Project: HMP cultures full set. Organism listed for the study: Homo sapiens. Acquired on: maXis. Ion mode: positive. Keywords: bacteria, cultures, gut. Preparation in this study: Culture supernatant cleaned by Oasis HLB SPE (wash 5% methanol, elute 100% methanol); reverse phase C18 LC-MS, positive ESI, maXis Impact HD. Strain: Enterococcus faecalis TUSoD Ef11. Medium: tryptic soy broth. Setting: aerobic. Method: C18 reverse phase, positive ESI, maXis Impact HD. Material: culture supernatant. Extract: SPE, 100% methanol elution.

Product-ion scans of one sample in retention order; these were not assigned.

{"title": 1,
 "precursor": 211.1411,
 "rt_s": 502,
 "mz": [86.0879,98.0520,112.0696,122.0857,126.0108,146.0388,168.1306,182.0878,183.1419,194.0744,194.1143,211.1420],
 "int": [21.4,8.9,9.6,7.9,8.9,9.9,4.0,8.6,5.9,5.6,8.3,100.0]}

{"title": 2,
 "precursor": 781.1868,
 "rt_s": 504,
 "mz": [91.0470,167.0519,190.8977,223.0611,224.0633,225.0466,226.0457,283.0382,286.0062,287.0044,299.0611,300.0550,301.0616,355.0703,356.0721,357.0716,360.0266,371.1008,372.1012,373.1012,374.0902,429.0868,430.0911,431.0838,446.1131,447.1157,779.5046,781.1871],
 "int": [2.1,3.7,2.1,5.3,3.1,4.1,3.1,2.4,2.1,2.1,3.2,4.0,1.9,4.4,3.9,5.0,1.8,8.8,4.2,4.9,2.1,2.9,1.8,3.7,2.3,4.2,3.4,100.0]}

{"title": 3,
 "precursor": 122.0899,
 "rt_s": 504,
 "mz": [105.0356,105.0619,122.0919],
 "int": [9.7,100.0,40.7]}

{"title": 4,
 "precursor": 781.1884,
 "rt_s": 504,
 "mz": [167.0501,223.0605,224.0641,225.0356,226.0396,227.0362,285.0061,286.0080,287.0024,297.0792,299.0620,300.0617,301.0558,355.0701,356.0711,357.0679,359.0272,360.0307,371.0986,372.1039,373.1001,374.0964,429.0947,430.0922,445.1206,446.1193,505.1114,781.1878],
 "int": [3.9,3.2,2.3,3.4,3.0,2.1,4.4,2.1,2.1,4.5,5.3,4.1,3.0,5.3,5.8,5.0,2.5,2.3,8.3,6.7,6.8,3.6,2.9,2.1,4.3,2.3,3.1,100.0]}

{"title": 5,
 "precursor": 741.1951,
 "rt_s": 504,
 "mz": [91.0501,147.0602,149.0409,167.0506,221.0836,225.0403,227.0376,239.0896,240.0977,266.9958,281.0496,283.0257,284.0289,285.0095,299.0596,300.0603,326.9644,344.9748,345.9765,355.0684,359.0281,360.0318,415.0333,429.0912,430.0918,503.1080,504.1075,505.1051],
 "int": [7.0,11.1,25.1,37.6,12.0,39.7,6.1,19.6,8.7,11.7,10.3,11.1,6.0,11.8,100.0,26.6,6.4,15.8,5.9,16.0,35.7,12.3,13.8,26.3,12.3,20.3,11.7,7.3]}

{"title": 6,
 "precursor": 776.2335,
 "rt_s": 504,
 "mz": [149.0394,167.0521,207.0288,223.0599,225.0384,266.9958,281.0471,283.0309,285.0078,286.0055,287.0056,297.0799,299.0595,300.0601,341.0165,355.0687,356.0703,357.0616,359.0280,360.0278,371.1019,372.1021,373.1057,429.0884,430.0893,445.1237,446.1201,503.1065],
 "int": [9.4,16.3,10.1,37.1,44.5,22.9,19.3,10.6,34.4,14.8,11.7,14.4,99.0,15.6,8.7,50.6,9.2,11.3,35.6,12.0,100.0,30.3,17.4,31.5,10.1,18.2,15.0,16.2]}

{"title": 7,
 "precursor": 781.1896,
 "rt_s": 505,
 "mz": [167.0509,223.0318,223.0623,224.0636,225.0399,227.0369,285.0093,286.0053,297.0809,299.0626,300.0583,301.0558,355.0705,356.0491,356.0695,357.0605,359.0286,371.1043,372.1018,373.0984,374.0958,429.0901,430.0913,431.0832,446.1198,447.1110,505.1043,781.1889],
 "int": [2.0,1.2,3.7,1.7,3.3,1.6,2.8,1.3,1.8,3.7,2.8,2.0,4.3,1.8,2.2,3.5,2.7,6.5,6.4,6.8,3.4,3.0,4.1,2.0,1.6,2.6,1.4,100.0]}

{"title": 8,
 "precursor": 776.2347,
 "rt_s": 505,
 "mz": [149.0397,167.0511,207.0301,223.0614,225.0380,226.0366,266.9934,281.0497,285.0051,286.0133,287.0055,297.0759,298.0868,299.0598,300.0619,301.0549,325.9862,343.9950,355.0675,356.0638,359.0288,371.1004,372.0996,429.0884,445.1182,446.1338,447.0891,447.1287],
 "int": [12.6,27.2,12.6,66.2,55.3,13.0,27.6,20.4,47.6,15.5,16.7,34.0,12.2,96.1,24.7,10.9,9.1,11.3,71.5,22.3,21.4,100.0,38.4,22.3,39.4,9.3,9.1,15.7]}

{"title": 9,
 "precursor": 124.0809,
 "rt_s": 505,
 "mz": [84.0467,105.0643,106.0689,124.0814],
 "int": [6.7,8.0,11.0,100.0]}

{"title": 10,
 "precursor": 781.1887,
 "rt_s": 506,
 "mz": [85.0921,225.0423,226.0379,267.0003,275.2909,283.0466,285.0098,286.0088,299.0633,300.0570,318.9917,341.0099,355.0660,356.0703,357.0704,359.0271,371.0975,372.1010,373.0977,374.0996,400.7384,429.0937,446.1249,447.1286,519.2548,588.6207,779.4707,781.1882],
 "int": [2.7,9.4,6.9,4.9,2.8,3.3,7.2,4.0,4.0,7.4,2.7,3.7,3.9,6.8,7.5,4.6,9.1,7.3,6.4,7.1,3.0,5.8,11.7,6.1,3.1,3.2,2.8,100.0]}

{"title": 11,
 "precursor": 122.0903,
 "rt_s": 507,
 "mz": [79.0456,103.0434,105.0621,106.0686,122.0903],
 "int": [2.4,2.7,100.0,3.1,24.0]}

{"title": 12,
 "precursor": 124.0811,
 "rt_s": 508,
 "mz": [106.0648,124.0812],
 "int": [11.5,100.0]}

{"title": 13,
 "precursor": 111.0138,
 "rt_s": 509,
 "mz": [86.9936,87.9957,88.9945,97.0019,97.1176,97.9989,106.0089,107.0049,109.0047],
 "int": [9.9,30.8,11.3,100.0,11.3,18.2,80.1,22.5,8.9]}

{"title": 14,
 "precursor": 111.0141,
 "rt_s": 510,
 "mz": [78.9880,79.9901,87.9780,87.9974,90.9992,93.0364,96.0012,97.0023,97.0743,97.9864,98.0007,100.0037,106.0070,107.0053],
 "int": [9.4,7.2,7.2,23.4,4.8,5.4,5.6,100.0,2.6,4.8,13.0,6.2,42.3,8.0]}

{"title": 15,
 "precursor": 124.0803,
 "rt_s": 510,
 "mz": [83.0507,92.9422,104.0526,106.0679,109.0522,124.0814],
 "int": [7.2,11.4,5.4,8.7,11.7,100.0]}

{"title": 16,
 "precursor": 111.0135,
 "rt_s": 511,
 "mz": [87.9982,88.0658,89.9942,97.0018,97.1357,97.9922,99.0021,100.0045,106.0072,107.0050,109.0108],
 "int": [30.3,6.4,7.8,100.0,10.7,9.4,6.7,8.3,43.4,7.8,17.4]}

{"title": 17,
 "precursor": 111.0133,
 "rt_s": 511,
 "mz": [87.9951,88.9895,97.0017,98.0052,100.0038,106.0070],
 "int": [17.0,12.0,100.0,13.3,9.3,39.7]}

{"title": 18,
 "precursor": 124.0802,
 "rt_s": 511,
 "mz": [106.0661,124.0809],
 "int": [9.3,100.0]}

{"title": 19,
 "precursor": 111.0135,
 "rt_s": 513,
 "mz": [79.9935,87.9982,88.9941,97.0029,97.0878,100.9444,106.0065,106.9966],
 "int": [16.7,47.9,32.8,100.0,5.7,11.5,56.2,10.4]}

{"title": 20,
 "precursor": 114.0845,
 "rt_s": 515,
 "mz": [80.9873,98.9993,114.0854],
 "int": [10.2,7.9,100.0]}

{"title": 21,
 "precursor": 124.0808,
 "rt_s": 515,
 "mz": [106.0674,124.0799],
 "int": [10.2,100.0]}

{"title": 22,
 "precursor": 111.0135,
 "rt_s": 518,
 "mz": [84.0468,87.9963,94.8904,97.0040,98.0015,106.0074,107.0079,109.0453],
 "int": [8.3,29.2,4.0,100.0,8.0,31.6,7.2,9.9]}

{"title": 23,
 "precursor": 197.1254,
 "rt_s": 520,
 "mz": [100.0596,141.1314,169.1197,197.1263],
 "int": [14.3,20.4,9.4,100.0]}

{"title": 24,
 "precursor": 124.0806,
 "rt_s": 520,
 "mz": [83.0520,106.0660,124.0802],
 "int": [5.5,12.9,100.0]}

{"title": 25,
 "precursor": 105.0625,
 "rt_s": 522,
 "mz": [79.0459,95.0378,103.0461,105.0625],
 "int": [6.0,6.0,4.2,100.0]}

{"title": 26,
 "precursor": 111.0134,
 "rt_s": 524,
 "mz": [78.9907,87.9959,91.0013,92.9411,97.0017,97.9990,100.0055,101.0004,102.9466,106.0079,109.0106],
 "int": [13.0,72.9,10.4,9.6,79.6,24.8,23.0,16.7,6.7,100.0,8.9]}

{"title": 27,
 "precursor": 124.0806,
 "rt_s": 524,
 "mz": [84.0365,124.0803],
 "int": [5.0,100.0]}

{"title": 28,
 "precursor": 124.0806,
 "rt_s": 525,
 "mz": [106.0658,124.0800],
 "int": [8.3,100.0]}

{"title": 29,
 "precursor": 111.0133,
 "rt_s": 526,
 "mz": [84.9364,87.9961,88.0153,88.9902,97.0004,100.0053,106.0072,107.0081,109.0141],
 "int": [7.9,40.5,17.2,10.8,100.0,10.4,55.9,19.0,8.2]}

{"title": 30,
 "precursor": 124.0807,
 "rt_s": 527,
 "mz": [83.0545,106.0671,124.0800],
 "int": [7.7,15.5,100.0]}

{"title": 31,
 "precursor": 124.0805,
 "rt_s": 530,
 "mz": [106.0624,124.0801],
 "int": [8.5,100.0]}

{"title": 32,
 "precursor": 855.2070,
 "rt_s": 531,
 "mz": [167.0500,223.0593,225.0401,226.0451,266.9994,281.0470,285.0037,286.9989,297.0828,299.0577,300.0605,301.0550,355.0706,356.0714,357.0598,359.0285,371.1020,372.1032,373.0992,375.0983,429.0885,430.0894,431.0910,445.1194,446.1215,447.1191,504.1086,855.2069],
 "int": [3.0,8.8,8.0,5.5,3.9,3.5,5.1,3.8,3.1,9.0,5.4,3.0,12.0,6.4,3.9,6.1,16.7,15.3,13.6,3.0,3.1,4.3,3.1,8.2,4.5,4.4,3.4,100.0]}

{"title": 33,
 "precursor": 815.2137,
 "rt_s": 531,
 "mz": [91.0502,149.0388,167.0524,168.0506,225.0395,239.0917,240.0943,281.0474,283.0270,285.0048,286.0065,286.9857,299.0586,300.0634,301.0601,326.9600,344.9745,355.0689,356.0645,357.0699,359.0315,360.0268,373.0771,415.0361,416.0495,418.9895,429.0808,503.1060],
 "int": [10.2,36.3,30.5,7.3,32.7,46.6,13.3,10.2,18.5,13.5,7.6,13.8,69.5,20.0,7.3,7.2,19.3,100.0,12.7,22.7,9.1,7.2,14.6,17.0,7.5,12.1,15.5,7.9]}

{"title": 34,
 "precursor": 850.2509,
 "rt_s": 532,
 "mz": [147.0612,149.0403,151.0368,167.0511,223.0592,224.0572,225.0391,226.0414,267.0019,278.9666,281.0504,283.0290,285.0092,287.0094,297.0811,299.0596,300.0612,301.0558,355.0688,356.0720,357.0629,359.0288,371.0994,372.0982,373.0997,429.0905,430.0769,445.1159],
 "int": [8.9,16.6,9.7,11.4,24.7,11.5,37.8,14.4,11.5,8.4,20.1,9.1,37.4,9.4,14.7,55.4,18.8,12.7,70.3,22.7,14.6,24.7,100.0,36.0,7.9,19.9,9.4,25.2]}

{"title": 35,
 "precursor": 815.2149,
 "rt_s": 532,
 "mz": [149.0408,150.0429,167.0517,168.0468,221.0806,225.0389,227.0363,239.0914,240.0915,267.0017,281.0542,285.0075,299.0583,300.0630,301.0599,344.9703,355.0672,356.0701,357.0682,359.0270,360.0437,415.0240,415.0416,416.0349,418.9971,429.0844,489.0612,503.1036],
 "int": [31.9,9.4,36.4,6.3,12.1,28.3,9.7,55.1,21.0,13.2,15.0,31.4,89.4,15.2,14.4,8.4,100.0,42.8,15.2,27.8,7.8,10.9,12.0,8.0,10.1,17.2,8.4,16.6]}

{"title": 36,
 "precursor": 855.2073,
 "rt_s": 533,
 "mz": [167.0538,207.0302,223.0626,227.0383,267.0005,281.0455,282.0385,285.0194,286.0012,297.0820,299.0607,300.0665,301.0576,355.0699,356.0689,357.0698,359.0280,371.0992,372.1005,373.0941,429.0843,431.0919,432.0835,445.1209,446.1270,447.1233,504.1244,855.2095],
 "int": [9.6,7.9,7.8,6.9,6.5,6.9,5.6,6.8,5.2,7.7,22.1,13.0,7.7,11.7,9.2,8.9,7.7,16.4,14.2,9.3,5.4,6.9,5.8,18.3,7.4,7.4,5.6,100.0]}

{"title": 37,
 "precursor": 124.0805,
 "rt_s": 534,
 "mz": [83.0512,108.0386,121.9610,124.0808],
 "int": [12.8,4.4,4.0,100.0]}

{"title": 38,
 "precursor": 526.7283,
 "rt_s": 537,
 "mz": [80.9356,115.1011,122.0888,140.9612,155.0071,176.9025,185.8810,188.9170,190.8971,191.9014,192.8975,208.9096,209.0904,225.0810,226.9096,282.2748,332.9188,358.1851,366.1765,379.2187,398.7193,460.0140,465.7133,483.3607],
 "int": [10.1,8.6,7.0,8.6,6.2,5.1,10.1,8.9,100.0,21.4,19.5,9.3,7.0,8.6,6.6,8.9,7.0,5.4,4.7,16.3,4.7,5.4,6.2,5.1]}

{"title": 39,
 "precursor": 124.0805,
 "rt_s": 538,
 "mz": [81.0610,105.0625,124.0813],
 "int": [3.4,5.9,100.0]}

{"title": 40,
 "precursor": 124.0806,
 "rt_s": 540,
 "mz": [106.0658,124.0807],
 "int": [10.5,100.0]}

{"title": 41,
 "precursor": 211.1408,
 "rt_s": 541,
 "mz": [85.0276,86.0858,98.0549,123.0748,124.0695,135.1116,136.1176,137.0926,153.1247,155.0765,177.1558,192.1116,195.1213,197.0919,211.1396],
 "int": [7.4,10.5,7.7,6.0,6.8,11.9,4.5,8.2,6.0,6.5,6.2,4.5,6.8,6.0,100.0]}

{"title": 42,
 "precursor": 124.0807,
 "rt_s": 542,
 "mz": [83.0522,106.0673,124.0814],
 "int": [10.2,5.0,100.0]}

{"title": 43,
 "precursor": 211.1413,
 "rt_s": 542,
 "mz": [80.9337,86.0875,98.0976,109.0316,112.1018,114.0849,136.1137,138.1176,150.0571,154.0693,168.1351,211.1414],
 "int": [8.2,22.4,9.4,9.4,5.3,5.9,7.6,5.0,8.2,15.0,10.3,100.0]}

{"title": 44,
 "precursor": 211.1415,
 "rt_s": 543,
 "mz": [79.0465,86.0903,97.0921,98.0528,123.1113,154.0807,168.0711,170.1856,183.1443,185.1539,196.1004,211.1423],
 "int": [7.3,20.1,6.7,22.1,10.2,7.6,4.1,5.8,19.8,6.1,8.4,100.0]}

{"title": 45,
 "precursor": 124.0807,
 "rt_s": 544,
 "mz": [106.0665,112.0338,124.0801],
 "int": [7.3,3.4,100.0]}

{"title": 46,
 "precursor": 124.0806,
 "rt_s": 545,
 "mz": [104.0498,106.0650,124.0807],
 "int": [2.5,12.1,100.0]}

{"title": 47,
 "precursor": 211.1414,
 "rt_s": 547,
 "mz": [84.0382,86.0874,98.0508,100.1052,105.0619,124.0932,127.0750,136.1178,154.0678,170.1848,211.1404],
 "int": [9.2,32.9,6.8,9.6,12.9,10.0,7.2,9.2,7.6,13.7,100.0]}

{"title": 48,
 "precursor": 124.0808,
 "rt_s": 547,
 "mz": [83.0504,84.0362,104.0463,106.0635,124.0800],
 "int": [2.6,2.6,3.5,3.8,100.0]}

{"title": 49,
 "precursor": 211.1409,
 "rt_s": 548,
 "mz": [83.0737,86.0763,87.0921,95.0744,97.0540,98.0455,149.1229,155.1019,164.0999,168.1335,183.1404,209.1261,211.1413],
 "int": [5.4,5.7,7.7,6.1,8.0,9.9,7.7,7.0,7.0,7.0,15.3,7.7,100.0]}

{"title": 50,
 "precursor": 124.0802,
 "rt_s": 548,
 "mz": [83.0511,104.0474,106.0655,124.0804],
 "int": [3.6,4.1,16.3,100.0]}

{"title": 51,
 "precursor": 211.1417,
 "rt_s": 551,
 "mz": [86.0889,98.0519,108.0366,114.0805,136.1181,138.0480,150.0610,183.1479,185.1579,194.1185,211.1406],
 "int": [6.4,6.7,8.6,5.6,8.9,3.1,7.8,6.9,4.2,8.6,100.0]}
